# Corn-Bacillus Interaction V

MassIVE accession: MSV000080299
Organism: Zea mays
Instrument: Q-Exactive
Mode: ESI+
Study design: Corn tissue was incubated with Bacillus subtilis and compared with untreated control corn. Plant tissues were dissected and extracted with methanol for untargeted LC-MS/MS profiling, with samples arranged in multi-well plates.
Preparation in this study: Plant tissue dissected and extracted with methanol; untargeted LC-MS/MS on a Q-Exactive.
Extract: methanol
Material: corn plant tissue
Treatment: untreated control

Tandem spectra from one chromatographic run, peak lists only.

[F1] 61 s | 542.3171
data <- data.frame(Mz = c(146.0621, 188.0706, 189.0757, 205.0972, 296.1266, 296.1576, 297.1607),
  RelativeIntensity = c(0.06, 0.28, 0.03, 0.12, 0.05, 1.00, 0.16))

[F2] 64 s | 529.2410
data <- data.frame(Mz = c(118.0662, 144.0830, 146.0600, 159.0939, 188.0474, 188.0706, 189.0768, 205.0972, 206.1005, 503.1000),
  RelativeIntensity = c(0.03, 0.03, 0.19, 0.04, 0.03, 1.00, 0.12, 0.32, 0.05, 0.03))

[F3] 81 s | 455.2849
data <- data.frame(Mz = c(81.0342, 85.0294, 86.0972, 127.0400, 138.0569, 140.0693, 162.0426, 162.0549, 208.0635, 230.1412, 239.1366, 240.1406, 294.1483, 298.9895, 372.1623, 373.1753, 402.1704, 421.2028),
  RelativeIntensity = c(0.03, 0.03, 0.03, 0.03, 0.03, 0.03, 0.02, 0.13, 0.03, 0.03, 1.00, 0.15, 0.02, 0.02, 0.08, 0.13, 0.03, 0.03))

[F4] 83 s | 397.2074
data <- data.frame(Mz = c(86.0974, 110.0725, 136.0775, 150.0564, 170.0946, 176.9555, 183.0763, 196.0982, 249.1614, 269.1647, 296.1573, 297.1648, 335.1726, 353.1802, 354.1825, 379.2024, 380.8513, 397.2047),
  RelativeIntensity = c(0.07, 0.07, 0.08, 0.02, 0.07, 0.01, 0.02, 0.02, 0.02, 0.03, 0.14, 0.02, 0.03, 0.55, 0.12, 0.07, 0.01, 1.00))

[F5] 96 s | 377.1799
data <- data.frame(Mz = c(86.0965, 127.0403, 158.9986, 177.0097, 204.0881, 215.1288, 216.0883, 230.1071, 240.0876, 242.1033, 246.0986, 258.0986, 286.0931, 295.1644, 315.1206, 347.1091, 361.1266, 377.1786),
  RelativeIntensity = c(0.07, 0.02, 0.03, 0.02, 0.07, 0.05, 0.60, 0.03, 0.08, 0.03, 0.10, 0.06, 0.31, 0.04, 0.03, 0.03, 0.04, 1.00))

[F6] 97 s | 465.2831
data <- data.frame(Mz = c(86.0965, 120.0820, 130.0864, 134.0825, 136.0758, 137.0810, 156.1134, 159.1149, 172.1083, 187.1106, 189.1356, 249.1597, 250.1624, 277.1543, 285.1917, 302.2225, 448.2636, 465.2826),
  RelativeIntensity = c(0.19, 0.03, 0.14, 0.03, 0.60, 0.04, 0.10, 0.05, 0.27, 0.05, 0.05, 0.31, 0.06, 0.05, 0.09, 0.03, 0.05, 1.00))

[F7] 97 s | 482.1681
data <- data.frame(Mz = c(110.0720, 119.0492, 136.0773, 137.0597, 138.0646, 140.0702, 151.0755, 152.0800, 181.0860, 182.0892),
  RelativeIntensity = c(0.02, 0.09, 0.07, 0.59, 0.03, 0.08, 0.33, 0.02, 1.00, 0.11))

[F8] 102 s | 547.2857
data <- data.frame(Mz = c(86.0973, 177.0564, 234.1254, 238.0815, 308.1576, 309.1633, 379.2014, 389.1854, 430.2428, 431.2544, 476.2487, 547.2853),
  RelativeIntensity = c(0.02, 0.02, 0.02, 0.01, 0.11, 0.01, 0.02, 0.01, 0.08, 0.02, 0.01, 1.00))

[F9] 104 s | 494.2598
data <- data.frame(Mz = c(140.0694, 177.0564, 262.1522, 296.1619, 393.2104, 433.2153, 450.1456, 450.1747, 450.2324, 451.2356, 452.2467, 494.2581),
  RelativeIntensity = c(0.03, 0.02, 0.05, 0.03, 0.08, 0.02, 0.03, 0.04, 1.00, 0.28, 0.03, 0.67))

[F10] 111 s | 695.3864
data <- data.frame(Mz = c(127.0401, 162.0551, 190.0523, 208.0624, 381.2164, 385.2288, 388.2014, 399.2433, 466.5068, 485.2497, 486.2602, 498.3052, 499.3055, 500.3204, 582.3080, 635.3647, 636.3724, 695.3856),
  RelativeIntensity = c(0.01, 0.05, 0.02, 0.01, 0.01, 0.01, 0.02, 0.01, 0.01, 0.03, 0.01, 0.15, 0.05, 0.01, 0.01, 0.03, 0.02, 1.00))

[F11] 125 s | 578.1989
data <- data.frame(Mz = c(85.0292, 86.0965, 140.0704, 141.1042, 147.0441, 150.0570, 157.0763, 169.0996, 177.0572, 187.1107, 203.0815, 204.0850, 214.0711, 284.1657, 302.1712, 325.1187, 342.1451, 343.1535),
  RelativeIntensity = c(0.04, 0.07, 0.13, 0.05, 0.12, 0.05, 0.29, 0.08, 0.07, 0.04, 1.00, 0.15, 0.07, 0.05, 0.09, 0.12, 0.24, 0.04))

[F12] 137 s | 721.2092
data <- data.frame(Mz = c(81.0337, 109.0284, 127.0389, 146.0602, 162.0550, 163.0585, 190.0498, 191.0534, 208.0605, 209.0637, 262.0708, 270.0760, 298.0702, 316.0812, 334.0918, 352.1026, 447.3453),
  RelativeIntensity = c(0.02, 0.09, 0.05, 0.03, 1.00, 0.13, 0.38, 0.06, 0.28, 0.03, 0.03, 0.05, 0.02, 0.08, 0.09, 0.05, 0.02))

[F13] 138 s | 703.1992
data <- data.frame(Mz = c(81.0337, 109.0285, 127.0390, 162.0550, 163.0585, 190.0498, 191.0532, 208.0605, 209.0639, 262.0709, 270.0758, 298.0705, 316.0815, 334.0918, 352.1029),
  RelativeIntensity = c(0.02, 0.09, 0.04, 1.00, 0.10, 0.36, 0.04, 0.22, 0.03, 0.03, 0.06, 0.03, 0.07, 0.06, 0.03))

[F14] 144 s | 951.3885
data <- data.frame(Mz = c(119.0492, 147.0441, 148.0474, 162.0550, 190.0498, 203.1177, 204.1020, 205.1054, 208.0604, 218.1177, 221.1284, 274.1909, 275.1733, 292.2014, 438.2386, 789.3345, 790.3373, 951.3875),
  RelativeIntensity = c(0.08, 1.00, 0.09, 0.35, 0.11, 0.08, 0.47, 0.06, 0.04, 0.03, 0.04, 0.07, 0.06, 0.16, 0.08, 0.17, 0.08, 0.07))

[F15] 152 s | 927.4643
data <- data.frame(Mz = c(460.2207, 461.2238, 462.2266, 490.2311, 491.2343, 492.2360),
  RelativeIntensity = c(1.00, 0.29, 0.03, 0.88, 0.28, 0.03))

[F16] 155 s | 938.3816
data <- data.frame(Mz = c(119.0492, 145.0285, 147.0441, 148.0475, 162.0552, 177.0547, 178.0580, 203.1179, 204.1020, 205.1053, 234.1123, 274.1906, 292.2012, 438.2378, 468.2500, 469.2512, 470.2548, 938.3920),
  RelativeIntensity = c(0.08, 0.09, 1.00, 0.12, 0.05, 0.36, 0.05, 0.06, 0.39, 0.07, 0.04, 0.06, 0.08, 0.05, 0.05, 0.06, 0.05, 0.15))

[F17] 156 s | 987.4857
data <- data.frame(Mz = c(162.0549, 344.1931, 490.2310, 491.2345, 520.2417, 521.2448, 522.2491),
  RelativeIntensity = c(0.05, 0.03, 1.00, 0.30, 0.90, 0.28, 0.03))

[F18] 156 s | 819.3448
data <- data.frame(Mz = c(145.0284, 147.0440, 148.0473, 162.0550, 177.0547, 178.0581, 190.0499, 204.1019, 208.0636, 233.1285, 234.1124, 292.2013, 304.2003, 322.2129, 468.2492, 469.2519, 520.2427, 819.3454),
  RelativeIntensity = c(0.22, 1.00, 0.12, 0.95, 0.88, 0.09, 0.26, 0.26, 0.11, 0.11, 0.67, 0.15, 0.09, 0.21, 0.32, 0.10, 0.13, 0.49))

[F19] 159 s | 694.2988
data <- data.frame(Mz = c(109.0286, 119.0491, 127.0390, 147.0441, 148.0475, 162.0549, 177.0549, 203.1178, 204.1021, 205.1056, 218.1174, 274.1914, 275.1713, 292.2014, 438.2402, 548.2611, 549.2633, 694.2971),
  RelativeIntensity = c(0.02, 0.06, 0.02, 1.00, 0.08, 0.05, 0.04, 0.06, 0.34, 0.05, 0.03, 0.06, 0.02, 0.08, 0.04, 0.06, 0.03, 0.29))

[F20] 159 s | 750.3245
data <- data.frame(Mz = c(121.0285, 145.0285, 147.0441, 148.0475, 151.0391, 162.0552, 177.0547, 178.0579, 203.1179, 204.1021, 205.1053, 234.1127, 274.1909, 275.1729, 292.2015, 468.2494, 604.2880, 750.3234),
  RelativeIntensity = c(0.34, 0.27, 0.90, 0.08, 0.10, 0.10, 1.00, 0.10, 0.12, 0.80, 0.11, 0.07, 0.12, 0.07, 0.21, 0.19, 0.09, 0.49))

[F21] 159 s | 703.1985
data <- data.frame(Mz = c(81.0336, 109.0285, 127.0391, 162.0551, 163.0585, 190.0499, 191.0532, 208.0606, 209.0640, 262.0713, 270.0759, 298.0705, 316.0815, 334.0920, 352.1029),
  RelativeIntensity = c(0.02, 0.09, 0.04, 1.00, 0.10, 0.37, 0.04, 0.22, 0.03, 0.03, 0.06, 0.03, 0.07, 0.07, 0.04))

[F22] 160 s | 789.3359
data <- data.frame(Mz = c(109.0284, 146.0601, 147.0441, 148.0476, 162.0550, 163.0390, 174.0550, 177.0550, 190.0499, 203.1176, 204.1021, 205.1057, 274.1913, 275.1797, 292.2015, 454.2340, 643.2969, 789.3336),
  RelativeIntensity = c(0.09, 0.46, 1.00, 0.09, 0.36, 0.33, 0.18, 0.09, 0.11, 0.08, 0.73, 0.12, 0.10, 0.09, 0.20, 0.08, 0.12, 0.45))

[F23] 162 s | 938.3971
data <- data.frame(Mz = c(109.0285, 119.0492, 127.0405, 145.0304, 146.0620, 147.0441, 148.0475, 162.0552, 163.0391, 174.0552, 177.0547, 190.0502, 204.1020, 274.1916, 275.1753, 292.2070, 438.2377, 938.3974),
  RelativeIntensity = c(0.08, 0.10, 0.09, 0.20, 0.16, 1.00, 0.09, 0.24, 0.11, 0.09, 0.74, 0.09, 0.60, 0.08, 0.07, 0.14, 0.11, 0.12))

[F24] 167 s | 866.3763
data <- data.frame(Mz = c(145.0284, 146.0601, 147.0441, 162.0550, 175.0391, 177.0547, 178.0579, 190.0499, 207.0652, 208.0691, 233.1288, 234.1125, 235.1156, 304.2021, 305.1905, 322.2125, 498.2592, 866.3704),
  RelativeIntensity = c(0.28, 0.06, 0.11, 0.32, 0.18, 1.00, 0.11, 0.11, 0.55, 0.07, 0.07, 0.42, 0.07, 0.07, 0.05, 0.19, 0.12, 0.16))

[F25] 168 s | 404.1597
data <- data.frame(Mz = c(86.0965, 91.0549, 119.0502, 120.0821, 145.0285, 147.0444, 159.0934, 159.1132, 160.0756, 175.0394, 177.0549, 187.1469, 202.0862, 204.1014, 207.0656, 219.1132, 292.2054, 404.1596),
  RelativeIntensity = c(0.08, 0.02, 0.02, 0.02, 0.07, 0.13, 0.04, 0.10, 0.10, 0.07, 0.16, 0.02, 0.33, 0.06, 0.08, 0.15, 0.05, 1.00))

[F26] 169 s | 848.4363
data <- data.frame(Mz = c(146.0602, 147.0441, 148.0476, 162.0549, 177.0547, 190.0499, 203.1210, 204.1021, 205.1052, 211.1117, 213.1278, 231.1382, 274.1909, 292.2014, 812.4093, 813.4112, 830.4207, 831.4276),
  RelativeIntensity = c(0.14, 1.00, 0.15, 0.39, 0.17, 0.14, 0.10, 0.58, 0.11, 0.13, 0.27, 0.14, 0.11, 0.16, 0.21, 0.12, 0.24, 0.14))

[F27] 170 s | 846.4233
data <- data.frame(Mz = c(147.0441, 148.0497, 162.0574, 177.0549, 190.0499, 203.1182, 204.1021, 208.0644, 211.1119, 218.1212, 229.1263, 274.1958, 292.2017, 438.2380, 810.3958, 811.4006, 812.4099, 830.4201),
  RelativeIntensity = c(1.00, 0.06, 0.30, 0.10, 0.11, 0.08, 0.56, 0.07, 0.33, 0.06, 0.08, 0.08, 0.15, 0.08, 0.19, 0.12, 0.10, 0.08))

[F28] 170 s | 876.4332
data <- data.frame(Mz = c(145.0286, 146.0602, 147.0441, 162.0551, 177.0547, 190.0499, 204.1021, 207.0654, 211.1120, 213.1274, 229.1219, 231.1385, 234.1124, 292.2016, 468.2492, 840.4053, 842.4285, 860.4359),
  RelativeIntensity = c(0.30, 0.14, 0.36, 0.51, 1.00, 0.21, 0.53, 0.10, 0.39, 0.16, 0.10, 0.16, 0.30, 0.20, 0.32, 0.14, 0.14, 0.21))

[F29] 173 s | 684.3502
data <- data.frame(Mz = c(109.0284, 119.0491, 147.0441, 148.0475, 162.0550, 177.0547, 190.0500, 203.1179, 204.1021, 205.1054, 207.0647, 218.1179, 274.1911, 275.1713, 292.2017, 438.2389, 538.3112, 684.3499),
  RelativeIntensity = c(0.03, 0.06, 1.00, 0.11, 0.14, 0.04, 0.05, 0.07, 0.37, 0.07, 0.03, 0.04, 0.06, 0.03, 0.08, 0.04, 0.05, 0.31))

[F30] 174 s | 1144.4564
data <- data.frame(Mz = c(91.0543, 109.0298, 119.0493, 145.0285, 146.0600, 147.0442, 148.0476, 162.0551, 174.0551, 175.0388, 177.0548, 178.0581, 190.0500, 204.1022, 207.0653, 208.0647, 234.1125, 806.3525),
  RelativeIntensity = c(0.07, 0.09, 0.11, 0.29, 0.19, 1.00, 0.09, 0.66, 0.07, 0.07, 0.94, 0.10, 0.21, 0.38, 0.22, 0.10, 0.16, 0.08))
